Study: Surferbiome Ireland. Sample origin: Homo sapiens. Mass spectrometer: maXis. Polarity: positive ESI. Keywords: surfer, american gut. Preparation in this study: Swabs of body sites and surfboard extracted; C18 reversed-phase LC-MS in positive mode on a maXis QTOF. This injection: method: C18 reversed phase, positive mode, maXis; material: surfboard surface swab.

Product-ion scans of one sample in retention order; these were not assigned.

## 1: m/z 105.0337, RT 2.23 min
Ion m/z	abundance
105.2038	5
105.0672	19
105.0330	100
104.0712	26

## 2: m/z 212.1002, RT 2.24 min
Ion m/z	abundance
195.1181	4
193.1213	5
188.0037	4
183.2265	3
172.9769	3
166.0874	4
150.0612	21
149.0930	8
149.0866	5
149.0591	100
135.1180	5
123.0453	5
105.0331	32
99.0770	4
82.0261	3

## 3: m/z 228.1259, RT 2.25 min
Ion m/z	abundance
213.1455	10
212.1023	15
211.9342	15
211.0953	50
209.1508	12
205.0401	17
199.0108	10
192.9998	11
191.1826	14
191.1485	12
183.1001	9
181.0508	11
169.1241	12
169.0853	19
152.1172	18
152.0461	9
150.0631	13
149.0590	100
149.0098	10
128.1083	11
127.0710	10
125.0956	14
123.0796	14
109.1009	11
106.8453	18
105.0337	57
103.0778	9
99.0434	12

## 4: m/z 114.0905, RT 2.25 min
Ion m/z	abundance
114.0905	100
97.0632	43
84.9777	48
76.0814	41

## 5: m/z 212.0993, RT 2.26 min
Ion m/z	abundance
195.1237	6
194.1973	6
193.0495	4
183.0973	4
183.0274	5
175.1089	4
151.1161	5
150.0621	10
149.0606	100
148.9782	6
143.1407	3
135.1156	5
118.0346	5
117.0131	4
109.0999	4
109.0718	6
106.0352	6
105.0334	49
104.9857	4
98.9721	5
97.0279	6
90.1257	7

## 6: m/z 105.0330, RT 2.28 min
Ion m/z	abundance
105.0340	100
99.7747	30

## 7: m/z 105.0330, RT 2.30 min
Ion m/z	abundance
105.0335	100
99.0216	3
85.9665	13
83.0664	4
83.0193	3

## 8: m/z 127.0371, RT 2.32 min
Ion m/z	abundance
104.0164	100

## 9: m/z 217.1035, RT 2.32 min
Ion m/z	abundance
217.1046	100
215.0232	46
207.0570	48
204.0565	43
201.1084	40
197.0109	24
195.0573	46
190.0946	39
186.9124	37
184.7932	43
183.0968	33
172.9796	37
165.0873	37
160.9907	34
159.1247	24
152.9200	57
141.0909	43
125.0934	34
113.9627	35
108.9515	35
107.8876	46
105.0321	46
86.0992	40

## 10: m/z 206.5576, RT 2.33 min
Ion m/z	abundance
195.0515	36
180.0332	7
178.0172	27
173.1496	29
173.0790	45
171.1439	24
170.0872	29
167.0367	34
164.0341	27
163.0021	43
157.0203	33
147.0388	29
144.1151	24
128.1039	35
109.0968	28
105.0322	100
96.0514	20

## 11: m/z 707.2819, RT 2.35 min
Ion m/z	abundance
670.3591	9
651.9488	7
651.2841	7
595.1483	8
559.2393	10
549.1456	7
549.0989	10
521.5745	11
439.1556	10
409.0636	9
401.0941	8
397.0437	8
395.0578	9
389.1339	12
368.2014	9
367.1494	7
366.7000	7
366.1406	32
365.1866	11
365.1355	100
360.7217	7
338.1105	15
337.1024	20
335.8554	8
295.1997	7
267.0518	8
163.0933	12
160.9880	9

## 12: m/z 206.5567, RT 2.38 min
Ion m/z	abundance
197.0115	68
188.9533	88
188.1099	88
188.0799	95
179.0715	91
178.9970	95
165.1152	77
162.0112	66
149.0946	50
147.0772	98
142.9077	11
135.0370	100
105.0325	91
